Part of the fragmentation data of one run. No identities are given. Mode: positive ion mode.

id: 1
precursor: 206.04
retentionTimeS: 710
x: [73.028,149.913,160.105,165.076]
intensity: [79,65,100,68]

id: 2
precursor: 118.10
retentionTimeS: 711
x: [55.934,56.050,57.933,58.065,59.072,59.931,71.929,72.937,76.933,89.939,98.961]
intensity: [15,3,4,100,22,3,29,63,4,24,7]

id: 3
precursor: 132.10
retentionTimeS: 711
x: [55.931,56.933,62.930,62.984,71.931,72.928,72.936,73.937,89.938,90.902,90.938,103.954,113.959]
intensity: [23,13,55,9,43,20,92,52,39,100,76,30,26]

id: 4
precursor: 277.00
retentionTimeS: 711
x: [109.099,148.056,159.093,169.097,174.085,192.030,203.126,203.139,215.141,231.122,236.019,259.095,259.128,259.166]
intensity: [9,4,11,8,12,25,13,9,33,27,14,15,100,10]

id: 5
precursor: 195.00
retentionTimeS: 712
x: [57.934,67.053,77.040,79.052,95.047,121.027,121.059,121.066,149.057,163.071,167.069]
intensity: [12,46,63,68,60,51,34,23,100,94,99]

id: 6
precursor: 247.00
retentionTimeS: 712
x: [124.083,125.094,159.081,159.119,205.855,229.090,229.105,229.141]
intensity: [31,6,14,7,8,25,50,100]

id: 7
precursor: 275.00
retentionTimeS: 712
x: [125.096,171.103,232.051,257.180,260.082]
intensity: [15,100,27,53,43]

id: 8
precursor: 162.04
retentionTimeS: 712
x: [60.046,72.050,73.028,88.072,99.967,116.069,131.073]
intensity: [6,12,100,7,2,68,8]

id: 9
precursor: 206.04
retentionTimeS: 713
x: [206.096]
intensity: [100]

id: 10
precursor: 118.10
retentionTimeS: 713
x: [55.934,56.941,58.066,59.073,59.930,61.925,71.929,72.937,76.933,89.939]
intensity: [26,6,100,25,3,2,33,82,12,19]

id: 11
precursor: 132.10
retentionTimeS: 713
x: [55.931,62.929,62.981,71.930,72.935,73.937,89.940,90.902,90.942,103.954,113.953,113.958]
intensity: [17,52,13,78,100,64,43,68,19,23,42,18]

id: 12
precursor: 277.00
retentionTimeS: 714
x: [145.105,259.132]
intensity: [3,100]

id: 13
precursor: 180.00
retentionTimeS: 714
x: [73.026,120.956,162.088]
intensity: [33,100,66]

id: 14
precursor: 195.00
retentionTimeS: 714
x: [65.036,77.041,91.051,93.069,95.048,121.024,121.036,121.058,139.073,163.079,167.063]
intensity: [20,100,58,8,40,18,36,85,29,62,32]

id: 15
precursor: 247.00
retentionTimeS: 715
x: [117.073,121.065,124.086,145.100,149.042,159.116,229.151]
intensity: [10,31,11,34,46,12,100]

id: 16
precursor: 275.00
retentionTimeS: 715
x: [55.055,67.057,83.083,97.100,121.025,171.087,181.047,257.176]
intensity: [46,9,28,41,11,54,56,100]

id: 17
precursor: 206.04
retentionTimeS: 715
x: [134.079,150.026,160.101]
intensity: [100,79,55]

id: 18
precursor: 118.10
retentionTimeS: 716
x: [55.935,58.065,59.073,59.929,71.932,72.937,76.932,89.939,89.949]
intensity: [27,100,29,8,22,82,13,14,10]

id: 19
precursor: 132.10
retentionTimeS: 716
x: [61.928,62.928,71.926,72.927,72.937,73.937,89.942,90.899,90.907,90.940,103.949,113.955]
intensity: [52,93,32,100,70,73,45,32,41,36,44,10]

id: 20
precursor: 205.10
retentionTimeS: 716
x: [93.073,130.920,149.025,149.054,159.076]
intensity: [76,68,24,24,100]

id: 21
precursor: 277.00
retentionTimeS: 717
x: [259.117,259.132]
intensity: [42,100]

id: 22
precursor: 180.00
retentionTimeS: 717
x: [93.068,120.078,138.095]
intensity: [59,100,71]

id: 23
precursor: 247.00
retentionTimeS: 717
x: [55.052,119.083,157.100,171.094,229.138]
intensity: [11,63,36,56,100]

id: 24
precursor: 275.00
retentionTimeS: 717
x: [55.056,69.068,79.052,81.069,83.084,93.065,107.091,109.107,125.093,171.102,215.096,257.171]
intensity: [12,9,5,7,13,3,24,14,40,62,12,100]

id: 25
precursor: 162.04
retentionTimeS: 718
x: [57.935,70.059,70.070,73.027,116.072,131.072,134.066,147.095]
intensity: [3,10,11,100,41,13,10,5]

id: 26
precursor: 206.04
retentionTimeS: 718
x: [70.066,73.028,193.071]
intensity: [60,92,100]

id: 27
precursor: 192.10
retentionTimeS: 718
x: [149.908]
intensity: [100]

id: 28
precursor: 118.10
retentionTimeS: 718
x: [55.935,56.944,58.065,59.073,59.930,71.929,72.936,76.931,89.938]
intensity: [22,9,100,36,4,17,64,17,35]

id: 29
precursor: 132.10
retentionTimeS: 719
x: [55.932,61.927,62.928,62.983,71.927,72.938,88.013,90.906,90.940,103.954]
intensity: [14,29,100,11,12,40,35,44,99,43]

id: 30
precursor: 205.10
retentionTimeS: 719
x: [128.065,139.007,149.022,187.062]
intensity: [93,24,100,84]

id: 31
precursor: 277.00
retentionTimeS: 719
x: [71.928,107.096,119.083,135.079,137.061,142.973,170.984,171.107,172.099,173.107,235.166,259.124,259.134,259.184]
intensity: [14,9,9,7,14,20,22,35,16,22,38,60,77,100]

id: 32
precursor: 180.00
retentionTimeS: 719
x: [180.105,180.177]
intensity: [100,100]

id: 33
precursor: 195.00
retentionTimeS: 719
x: [55.017,69.068,77.037,79.051,91.051,95.048,95.056,119.087,121.023,121.069,149.063,152.066,163.071,167.067]
intensity: [14,21,30,17,18,60,12,37,27,14,45,61,47,100]

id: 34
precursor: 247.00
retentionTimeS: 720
x: [55.053,79.053,121.026,124.086,130.974,158.974,171.101,173.091,187.153,211.177,229.017,229.076,229.149,229.177]
intensity: [15,25,15,23,32,44,55,46,76,10,32,21,100,42]

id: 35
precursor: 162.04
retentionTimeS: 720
x: [70.066,73.028,77.036,90.044,98.964,116.062,116.073,146.086,146.098]
intensity: [21,100,5,6,14,6,40,2,2]

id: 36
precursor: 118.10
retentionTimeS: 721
x: [55.934,56.943,58.064,59.072,59.929,61.927,71.928,72.938,76.931,89.943]
intensity: [13,4,100,24,9,5,17,75,10,14]

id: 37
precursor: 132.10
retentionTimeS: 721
x: [55.936,61.931,62.929,71.929,72.935,73.937,86.100,89.939,90.904,90.944,103.951]
intensity: [15,14,74,12,100,32,4,7,26,35,14]

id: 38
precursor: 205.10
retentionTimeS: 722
x: [55.932,55.937,91.062,115.051,117.061,123.079,149.025,163.116]
intensity: [13,40,52,97,58,100,22,46]

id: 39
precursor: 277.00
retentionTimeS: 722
x: [93.070,147.076,191.999,192.023,235.162,259.128,259.142]
intensity: [5,3,17,14,15,100,16]

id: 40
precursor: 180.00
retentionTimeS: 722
x: [79.055,108.080,119.074]
intensity: [86,100,52]

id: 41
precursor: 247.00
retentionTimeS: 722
x: [55.053,124.088,185.134,201.136,229.142,229.172,229.186,246.998]
intensity: [14,14,34,36,100,76,10,20]

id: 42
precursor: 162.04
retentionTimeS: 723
x: [57.932,70.064,72.043,73.028,116.068,134.070,144.068,146.098]
intensity: [14,16,3,100,36,4,7,7]

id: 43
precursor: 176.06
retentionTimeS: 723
x: [73.027]
intensity: [100]

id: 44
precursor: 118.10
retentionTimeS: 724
x: [55.933,58.065,59.072,59.928,61.928,71.927,71.938,72.937,76.932,89.941]
intensity: [13,100,21,8,6,23,3,74,4,17]

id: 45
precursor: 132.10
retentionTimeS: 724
x: [62.928,62.984,71.926,72.929,72.936,86.098,89.942,90.902,102.951,103.957,117.068]
intensity: [64,14,8,54,100,12,25,38,18,65,29]

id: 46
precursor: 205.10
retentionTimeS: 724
x: [93.072,97.971,121.033,131.090,141.064,149.024,205.099]
intensity: [29,20,11,47,48,100,29]

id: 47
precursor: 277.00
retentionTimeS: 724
x: [105.074,147.085,157.098,162.974,171.123,174.955,190.005,199.038,259.129,259.207]
intensity: [4,16,6,2,2,9,2,2,100,25]

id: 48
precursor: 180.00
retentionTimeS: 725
x: [73.031]
intensity: [100]

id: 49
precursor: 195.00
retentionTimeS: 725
x: [55.052,77.040,93.069,95.051,121.027,121.064,125.058,135.039,135.115,136.043,163.077,167.074,177.101,177.123]
intensity: [28,68,28,52,42,21,43,100,33,22,37,49,51,38]

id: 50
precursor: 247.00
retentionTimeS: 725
x: [97.096,124.088,130.071,131.056,131.088,158.056,159.076,169.096,171.099,186.090,187.096,229.132,229.145]
intensity: [13,20,21,16,16,34,26,6,6,12,82,21,100]

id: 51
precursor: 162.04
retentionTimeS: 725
x: [70.064,72.934,73.028,88.072,116.069,146.094,147.102]
intensity: [14,5,100,8,39,7,5]

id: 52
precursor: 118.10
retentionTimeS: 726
x: [55.933,56.940,58.065,59.074,59.930,61.928,71.929,72.937,76.926,76.936,89.940,89.950]
intensity: [14,3,100,20,4,6,27,57,3,4,9,3]

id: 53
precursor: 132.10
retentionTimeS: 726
x: [55.930,55.935,56.937,62.928,72.934,73.937,89.938,90.904,90.937,102.953,103.953,113.960]
intensity: [12,6,16,94,100,34,32,25,10,16,59,6]

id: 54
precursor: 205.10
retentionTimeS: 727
x: [72.042,79.054,93.071,118.068,149.025,205.098]
intensity: [35,36,99,89,100,29]

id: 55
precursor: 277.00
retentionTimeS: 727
x: [235.135,259.128]
intensity: [10,100]

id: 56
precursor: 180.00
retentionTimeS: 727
x: [65.942,77.039,81.068,139.000]
intensity: [23,99,25,100]

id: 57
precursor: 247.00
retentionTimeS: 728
x: [155.085,171.106,187.096,187.108,187.147,201.163,203.851,210.875,229.134,229.159]
intensity: [11,58,24,24,72,63,38,38,100,53]

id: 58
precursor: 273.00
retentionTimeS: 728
x: [69.070,88.043,98.969,105.065,119.082,121.105,123.078,159.115,161.095,175.142,228.195,237.177]
intensity: [18,16,5,11,18,18,24,28,7,44,100,34]

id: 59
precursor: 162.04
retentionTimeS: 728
x: [57.933,70.066,73.028,98.967,116.066,116.075,134.068,146.096]
intensity: [3,11,100,17,14,3,4,11]

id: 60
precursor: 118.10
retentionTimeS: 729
x: [55.934,55.942,57.928,58.064,59.073,71.929,72.937,76.932,89.940]
intensity: [15,2,6,100,26,25,46,9,15]

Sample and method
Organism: Mus musculus
MS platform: ABI Sciex 5600 TripleTOF
Study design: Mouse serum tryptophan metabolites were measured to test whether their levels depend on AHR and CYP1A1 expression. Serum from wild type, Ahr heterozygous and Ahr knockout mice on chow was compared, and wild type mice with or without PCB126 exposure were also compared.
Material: serum
Treatment: none (chow diet)
Genotype: Ahr heterozygous (Ahr+/-)
Run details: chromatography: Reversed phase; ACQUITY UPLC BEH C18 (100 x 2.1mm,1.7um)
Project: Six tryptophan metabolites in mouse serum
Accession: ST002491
